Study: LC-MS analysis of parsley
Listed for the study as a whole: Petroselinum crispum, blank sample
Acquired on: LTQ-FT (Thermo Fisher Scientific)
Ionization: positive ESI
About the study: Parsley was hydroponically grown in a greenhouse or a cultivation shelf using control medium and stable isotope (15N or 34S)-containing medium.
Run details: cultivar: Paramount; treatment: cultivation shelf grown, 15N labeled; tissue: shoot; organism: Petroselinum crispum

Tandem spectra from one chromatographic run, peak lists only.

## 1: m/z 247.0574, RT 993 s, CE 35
229.1134 (999) | 201.0577 (656) | 231.7886 (176) | 114.8758 (108) | 172.9925 (99) | 149.1523 (93) | 205.1778 (65) | 192.9370 (64) | 177.0121 (55) | 219.1006 (54) | 188.0797 (50) | 185.1710 (49) | 171.1701 (48) | 183.1630 (47)

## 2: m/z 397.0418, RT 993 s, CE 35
306.8991 (999) | 379.0160 (815) | 335.1010 (674) | 262.9915 (659) | 351.0157 (526) | 260.9537 (519) | 248.9558 (482) | 281.0219 (395) | 273.0476 (117) | 309.0859 (108) | 289.1519 (81) | 360.9716 (77) | 333.1280 (57) | 291.0013 (36)

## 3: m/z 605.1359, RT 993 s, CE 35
397.0569 (999) | 471.2535 (34) | 248.9478 (12) | 395.3704 (11) | 378.9679 (10)

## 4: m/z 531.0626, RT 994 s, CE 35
397.1180 (999) | 306.9527 (78) | 277.0315 (74) | 369.0894 (68) | 336.8984 (35) | 323.0420 (21) | 248.9903 (18) | 351.0005 (17) | 308.9164 (14)

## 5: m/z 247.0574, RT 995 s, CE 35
229.1054 (999) | 201.0167 (417) | 114.9860 (176) | 231.9952 (173) | 171.0465 (75) | 224.2026 (49) | 126.9338 (42) | 157.0404 (39) | 169.1424 (37) | 140.8464 (35) | 183.2356 (34) | 131.1266 (29) | 202.2596 (27) | 110.0011 (27)

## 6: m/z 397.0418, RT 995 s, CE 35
306.8882 (999) | 335.1680 (692) | 263.0063 (678) | 379.1292 (669) | 351.0665 (596) | 260.9541 (506) | 249.0407 (491) | 280.8690 (479) | 378.4273 (99) | 309.0056 (97) | 272.9992 (95) | 289.0247 (74) | 360.9187 (65) | 244.9879 (43)

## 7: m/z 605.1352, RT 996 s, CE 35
397.0790 (999) | 471.1497 (60) | 261.1086 (25) | 306.9982 (21) | 248.9939 (12)

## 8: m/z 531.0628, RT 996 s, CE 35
397.0409 (999) | 306.9896 (109) | 277.0341 (77) | 369.1675 (57) | 337.0483 (21) | 308.8542 (18) | 351.0353 (16) | 288.8513 (10)

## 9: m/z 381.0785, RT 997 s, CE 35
363.0670 (999) | 219.0297 (270) | 201.0073 (225) | 319.0616 (209) | 345.1230 (199) | 291.0901 (100) | 246.9800 (71) | 275.0939 (68) | 336.9585 (53) | 335.9636 (51) | 213.1503 (22) | 321.1892 (19) | 131.0349 (19) | 277.1617 (17)

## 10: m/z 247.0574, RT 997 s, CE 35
228.9785 (999) | 201.0673 (575) | 114.9055 (183) | 203.0479 (116) | 187.0328 (86) | 172.9743 (78) | 232.0207 (46) | 211.1265 (44) | 189.0081 (42) | 154.8613 (41) | 219.2289 (38) | 184.8232 (33) | 85.0849 (31) | 119.0423 (30)

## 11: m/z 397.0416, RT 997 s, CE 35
306.8763 (999) | 379.0046 (800) | 335.1532 (622) | 262.9653 (584) | 248.9228 (516) | 351.0446 (507) | 280.8675 (487) | 261.0279 (426) | 273.0296 (108) | 309.1578 (94) | 288.9754 (91) | 361.0080 (82) | 332.9963 (49) | 278.8740 (48)

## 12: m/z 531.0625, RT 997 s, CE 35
397.0428 (999) | 307.0870 (67) | 277.0450 (65) | 368.9784 (62) | 336.9301 (29) | 351.0911 (25) | 308.8345 (13) | 322.9276 (12) | 288.9388 (11)

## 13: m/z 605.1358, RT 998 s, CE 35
397.1210 (999) | 471.2451 (55) | 379.1292 (13) | 263.0088 (12) | 216.9683 (11)

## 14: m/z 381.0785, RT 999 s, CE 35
362.9694 (999) | 219.0564 (287) | 201.0862 (228) | 318.9305 (206) | 345.0159 (138) | 337.0729 (123) | 274.9462 (114) | 290.9983 (106) | 336.0398 (91) | 247.1641 (70) | 335.0170 (42) | 276.9324 (31) | 313.7595 (21) | 265.0394 (17)

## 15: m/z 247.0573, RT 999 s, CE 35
228.9475 (999) | 201.0454 (577) | 232.0828 (228) | 219.1324 (150) | 114.9532 (137) | 238.1716 (97) | 145.0630 (88) | 216.8337 (82) | 206.0470 (80) | 186.9905 (71) | 161.0666 (63) | 203.0521 (47) | 210.9859 (45) | 174.9941 (44)

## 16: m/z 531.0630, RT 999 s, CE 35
397.1135 (999) | 306.9708 (70) | 277.0746 (67) | 369.1261 (59) | 336.8919 (51) | 308.9682 (22) | 351.0228 (15) | 323.0862 (14) | 395.0522 (13) | 288.9859 (12)

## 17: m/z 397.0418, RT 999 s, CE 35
306.9714 (999) | 378.9633 (757) | 335.0267 (675) | 263.0414 (621) | 351.0258 (530) | 248.9196 (469) | 280.8781 (442) | 260.9581 (435) | 288.9760 (108) | 308.9593 (101) | 273.0200 (93) | 361.0990 (52) | 278.9327 (50) | 333.1896 (40)

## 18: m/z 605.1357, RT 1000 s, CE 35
397.0484 (999) | 471.2210 (59) | 262.9791 (25) | 379.0288 (16)

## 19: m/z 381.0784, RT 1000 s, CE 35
363.0486 (999) | 345.0856 (280) | 201.0189 (184) | 219.0693 (169) | 319.0978 (148) | 337.0419 (115) | 336.0355 (85) | 275.0404 (80) | 291.0464 (71) | 335.3664 (40) | 247.0722 (32) | 358.2522 (30) | 321.3084 (22) | 276.9740 (20)

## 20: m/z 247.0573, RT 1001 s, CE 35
228.8979 (999) | 201.0229 (466) | 115.0614 (147) | 232.1623 (113) | 170.8705 (97) | 218.9367 (96) | 173.0992 (54) | 162.9876 (53) | 175.1167 (39) | 169.1034 (35) | 191.9893 (32) | 191.1769 (31) | 186.1103 (27) | 238.0596 (26)

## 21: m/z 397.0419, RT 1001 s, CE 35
306.8763 (999) | 379.1237 (823) | 335.0923 (630) | 351.0096 (598) | 262.9967 (592) | 261.0132 (514) | 249.0144 (458) | 280.8936 (425) | 273.0005 (103) | 288.9344 (81) | 361.0272 (64) | 309.0547 (55) | 378.1040 (39) | 235.0370 (39)

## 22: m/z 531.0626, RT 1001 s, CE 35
397.0069 (999) | 277.0419 (72) | 369.0583 (67) | 306.9447 (61) | 336.8273 (39) | 308.9373 (23) | 350.9797 (22) | 323.0696 (14) | 289.0359 (10)

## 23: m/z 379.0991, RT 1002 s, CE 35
360.8775 (999) | 181.1677 (317) | 333.1401 (299) | 317.1101 (208) | 350.9000 (182) | 245.1091 (165) | 313.1050 (141) | 217.1385 (122) | 319.2393 (110) | 349.0925 (90) | 335.2031 (87) | 263.0036 (83) | 306.7150 (78) | 342.9673 (78)

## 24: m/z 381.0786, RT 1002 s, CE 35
362.9938 (999) | 201.0315 (221) | 319.0963 (205) | 219.0284 (183) | 345.0500 (124) | 337.0592 (111) | 291.0691 (73) | 336.0800 (65) | 320.9893 (49) | 275.2238 (36) | 335.0269 (32) | 247.1701 (30) | 289.9617 (20) | 131.1406 (18)

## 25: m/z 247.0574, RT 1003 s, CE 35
229.1091 (999) | 201.0678 (587) | 115.0071 (157) | 232.0222 (139) | 187.0892 (85) | 117.0777 (80) | 211.1067 (72) | 205.0644 (60) | 219.2217 (57) | 184.9105 (41) | 188.9775 (41) | 203.0364 (38) | 173.0877 (33) | 157.1084 (31)

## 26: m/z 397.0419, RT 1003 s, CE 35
306.9103 (999) | 379.0181 (802) | 335.0495 (660) | 262.9709 (653) | 351.0165 (529) | 260.9677 (485) | 248.9614 (462) | 280.9331 (402) | 272.9978 (126) | 308.9514 (109) | 361.0900 (83) | 289.1022 (81) | 332.9941 (57) | 280.2813 (34)

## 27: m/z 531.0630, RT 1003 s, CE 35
397.1254 (999) | 277.0878 (77) | 306.9321 (66) | 369.1259 (58) | 336.9264 (54) | 351.0964 (34) | 309.0025 (22) | 289.0150 (16)

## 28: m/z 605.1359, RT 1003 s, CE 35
397.0684 (999) | 471.1920 (48) | 306.9745 (15) | 379.0515 (14) | 351.0974 (13) | 249.1181 (10)

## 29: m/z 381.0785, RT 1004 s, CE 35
363.0989 (999) | 201.0018 (189) | 345.0190 (158) | 219.0433 (148) | 319.1168 (118) | 337.0787 (95) | 290.9866 (94) | 275.0127 (69) | 247.1621 (33) | 185.0642 (26) | 267.1977 (25) | 249.0429 (25) | 334.8061 (21) | 372.0167 (20)

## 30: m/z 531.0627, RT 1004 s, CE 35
397.1045 (999) | 307.0192 (82) | 276.9406 (78) | 336.9447 (40) | 369.0527 (36) | 351.1155 (30) | 309.0713 (21) | 248.9777 (16)

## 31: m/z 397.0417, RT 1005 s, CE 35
307.0270 (999) | 379.1382 (912) | 335.1222 (832) | 263.0201 (701) | 350.9856 (634) | 280.9037 (616) | 260.9380 (611) | 248.9362 (532) | 306.3461 (154) | 272.9884 (142) | 360.8457 (112) | 289.0036 (110) | 309.0817 (109) | 278.9110 (62)

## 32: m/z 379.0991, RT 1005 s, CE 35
361.1684 (999) | 333.1186 (356) | 289.0223 (321) | 180.9744 (286) | 360.0852 (227) | 263.2881 (202) | 300.9100 (181) | 343.0979 (177) | 231.0392 (156) | 317.0000 (148) | 277.0873 (141) | 245.0643 (136) | 335.3369 (109) | 265.2128 (106)

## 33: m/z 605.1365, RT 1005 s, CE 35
397.0284 (999) | 471.0867 (71) | 378.9472 (18) | 443.1849 (14) | 395.0670 (11) | 413.2640 (11)

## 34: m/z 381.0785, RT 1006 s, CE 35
363.1534 (999) | 200.9936 (347) | 219.0764 (326) | 344.9775 (223) | 319.1098 (201) | 335.9482 (193) | 275.0532 (107) | 336.9983 (102) | 247.0469 (94) | 291.0786 (93) | 277.0494 (62) | 335.0979 (50) | 293.0309 (22) | 284.3398 (21)

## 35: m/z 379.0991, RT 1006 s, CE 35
360.9964 (999) | 181.0023 (392) | 289.0763 (345) | 360.1098 (217) | 275.0755 (194) | 244.9702 (170) | 317.1519 (167) | 333.0248 (163) | 311.1694 (149) | 246.9865 (124) | 351.1314 (123) | 276.9586 (120) | 307.1553 (108) | 281.1092 (102)

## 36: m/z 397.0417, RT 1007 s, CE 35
307.0151 (999) | 379.0750 (891) | 335.0671 (649) | 262.9580 (648) | 261.0789 (563) | 281.0094 (546) | 351.0309 (536) | 248.9908 (507) | 273.0173 (130) | 361.0624 (93) | 309.0898 (87) | 306.3198 (73) | 289.0480 (68) | 235.1019 (44)

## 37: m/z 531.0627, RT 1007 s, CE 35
397.0265 (999) | 276.9909 (82) | 306.9716 (75) | 369.0109 (65) | 336.8548 (45) | 351.0045 (32) | 309.1348 (26) | 249.0856 (14) | 322.8253 (10)

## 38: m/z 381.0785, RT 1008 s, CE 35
363.0080 (999) | 219.0200 (262) | 201.0441 (201) | 344.9965 (197) | 337.0224 (162) | 319.0886 (153) | 362.3543 (111) | 290.9955 (99) | 335.9745 (96) | 275.0566 (79) | 247.0524 (65) | 334.6978 (50) | 290.3030 (35) | 298.0536 (27)

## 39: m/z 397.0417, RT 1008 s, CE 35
306.9305 (999) | 378.9765 (735) | 335.0397 (688) | 263.0107 (598) | 351.0146 (559) | 260.9581 (525) | 248.9839 (453) | 281.0391 (349) | 272.9924 (99) | 309.1050 (91) | 289.0734 (71) | 361.0317 (62) | 332.9218 (52) | 234.9094 (35)

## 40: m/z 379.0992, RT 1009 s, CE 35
361.1300 (999) | 181.1732 (452) | 288.9894 (424) | 317.1492 (247) | 333.1145 (241) | 245.0459 (181) | 360.1254 (180) | 277.2047 (179) | 343.1648 (162) | 281.0244 (110) | 182.2006 (103) | 313.1906 (88) | 291.0161 (83) | 247.2214 (80)

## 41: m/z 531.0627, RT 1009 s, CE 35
397.1101 (999) | 277.0541 (95) | 306.8196 (89) | 369.0806 (68) | 336.8113 (51) | 289.0955 (22) | 309.0226 (21) | 351.0665 (19) | 249.0556 (12)

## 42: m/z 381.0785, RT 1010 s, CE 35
363.0982 (999) | 319.1015 (243) | 219.0057 (219) | 345.0114 (161) | 201.0293 (159) | 290.8062 (123) | 337.1395 (81) | 274.9738 (66) | 336.0779 (50) | 247.1087 (48) | 130.9097 (31) | 335.1599 (26) | 314.0620 (21) | 334.3085 (18)

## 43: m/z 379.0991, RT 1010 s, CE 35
360.9990 (999) | 181.0399 (380) | 343.2340 (190) | 332.9574 (186) | 245.0734 (141) | 231.1917 (132) | 247.0615 (125) | 317.0256 (120) | 335.1848 (119) | 306.8137 (95) | 265.2258 (92) | 273.9673 (89) | 287.3067 (84) | 313.0551 (80)

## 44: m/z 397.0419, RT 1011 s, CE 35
307.0363 (999) | 379.0086 (852) | 335.0445 (768) | 262.9594 (758) | 351.0151 (556) | 248.9858 (549) | 260.9994 (536) | 280.8888 (533) | 308.9854 (127) | 289.0633 (118) | 272.8819 (97) | 361.0490 (77) | 333.0870 (55) | 235.0216 (44)

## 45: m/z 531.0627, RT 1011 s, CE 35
397.0283 (999) | 306.9578 (117) | 277.0024 (91) | 368.9881 (70) | 336.7887 (45) | 351.0316 (28) | 309.1144 (17) | 512.8943 (13)

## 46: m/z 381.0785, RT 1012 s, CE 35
363.0288 (999) | 319.1028 (243) | 201.0235 (208) | 219.1113 (201) | 345.1830 (150) | 291.0174 (125) | 335.9457 (122) | 335.1343 (106) | 337.0316 (88) | 247.1364 (64) | 274.9787 (52) | 277.0526 (37) | 274.2862 (19) | 301.1520 (16)

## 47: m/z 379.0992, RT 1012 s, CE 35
361.1519 (999) | 181.0628 (661) | 289.0912 (353) | 316.8939 (321) | 333.2836 (180) | 247.1290 (162) | 276.1171 (148) | 360.1821 (122) | 319.0001 (119) | 231.1358 (112) | 180.0657 (104) | 245.0207 (97) | 335.2101 (97) | 262.8508 (96)

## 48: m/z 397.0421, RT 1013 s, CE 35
306.9018 (999) | 378.9796 (764) | 335.0767 (571) | 263.0291 (557) | 351.0573 (484) | 248.9255 (440) | 260.9357 (420) | 280.8705 (390) | 289.0221 (95) | 272.9976 (95) | 309.0441 (93) | 361.0204 (64) | 332.9520 (51) | 234.8419 (50)

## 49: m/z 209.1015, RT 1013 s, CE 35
162.9232 (999) | 167.9020 (347) | 190.9419 (332) | 181.1933 (141) | 144.9846 (101) | 177.1411 (96) | 193.0183 (80) | 153.0520 (53) | 148.9595 (42) | 86.9902 (35) | 121.1077 (34) | 135.1441 (34) | 165.1296 (33) | 173.0748 (32)

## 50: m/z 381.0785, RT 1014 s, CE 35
363.0193 (999) | 219.0211 (223) | 201.0331 (206) | 319.0605 (185) | 291.0621 (161) | 344.8944 (140) | 337.0085 (87) | 247.0414 (58) | 313.2040 (55) | 362.4054 (49) | 274.9373 (42) | 264.9936 (34) | 336.3050 (30) | 335.1539 (26)

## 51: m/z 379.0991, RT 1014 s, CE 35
360.9609 (999) | 277.1938 (216) | 317.1404 (196) | 333.0055 (175) | 307.2782 (173) | 181.0485 (156) | 335.2731 (121) | 199.2078 (111) | 182.1003 (103) | 289.0796 (86) | 306.1096 (83) | 356.1671 (81) | 350.3820 (79) | 359.3283 (75)

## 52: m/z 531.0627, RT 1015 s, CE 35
397.0354 (999) | 306.9376 (105) | 277.0407 (102) | 369.0746 (67) | 336.7573 (38) | 351.0593 (26) | 288.9469 (21) | 309.0377 (19) | 395.2322 (13) | 378.9930 (10)

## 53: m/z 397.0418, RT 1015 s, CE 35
306.9773 (999) | 379.0176 (862) | 335.0455 (656) | 263.0075 (622) | 350.9962 (547) | 260.9540 (482) | 249.0311 (478) | 280.9586 (436) | 273.0038 (123) | 308.9093 (104) | 289.0588 (65) | 361.1112 (64) | 278.8910 (43) | 216.9394 (42)

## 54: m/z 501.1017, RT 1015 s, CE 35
367.0508 (999) | 293.0873 (263) | 321.0509 (82) | 365.3920 (58) | 200.9076 (52) | 483.1901 (47) | 396.7567 (45) | 325.1671 (40) | 349.1595 (34) | 455.3159 (32) | 442.7939 (31) | 278.9472 (29) | 436.9161 (29) | 338.0490 (26)

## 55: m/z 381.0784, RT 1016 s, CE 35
363.0836 (999) | 218.9631 (234) | 200.9719 (180) | 319.0519 (169) | 345.0228 (132) | 337.0397 (128) | 336.1036 (92) | 290.9384 (84) | 335.0829 (69) | 247.0090 (60) | 275.0164 (38) | 276.7545 (20) | 209.0964 (16) | 342.1412 (16)

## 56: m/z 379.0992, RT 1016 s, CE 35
361.0408 (999) | 181.0575 (633) | 335.1129 (308) | 217.0327 (245) | 333.0997 (194) | 288.8688 (185) | 319.2090 (183) | 331.2584 (175) | 230.7979 (158) | 317.2576 (146) | 305.2022 (135) | 263.0400 (121) | 370.3439 (107) | 247.1815 (104)

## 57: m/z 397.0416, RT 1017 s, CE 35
306.8841 (999) | 379.0026 (722) | 335.0719 (610) | 262.9143 (600) | 261.0081 (445) | 248.9566 (436) | 351.0150 (431) | 280.9244 (426) | 273.0266 (95) | 309.1393 (79) | 289.0918 (66) | 361.0459 (51) | 333.0973 (40) | 278.8279 (37)

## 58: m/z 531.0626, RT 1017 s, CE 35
397.0748 (999) | 307.0041 (89) | 368.9993 (77) | 277.0412 (77) | 336.9062 (58) | 351.0790 (26) | 309.0211 (21) | 322.6619 (17)

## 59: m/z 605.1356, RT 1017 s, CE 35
397.1002 (999) | 471.2339 (41) | 262.9306 (30) | 335.0274 (22) | 307.1299 (16) | 434.8875 (14) | 397.7117 (13) | 337.9587 (13) | 198.9102 (11) | 379.0747 (10)

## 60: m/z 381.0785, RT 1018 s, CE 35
363.0511 (999) | 218.9870 (207) | 201.0145 (165) | 319.1285 (165) | 345.1665 (153) | 291.1552 (108) | 337.1774 (91) | 275.0759 (64) | 334.8791 (55) | 293.1024 (41) | 247.0274 (38) | 336.0645 (33) | 243.0879 (23) | 296.0335 (21)
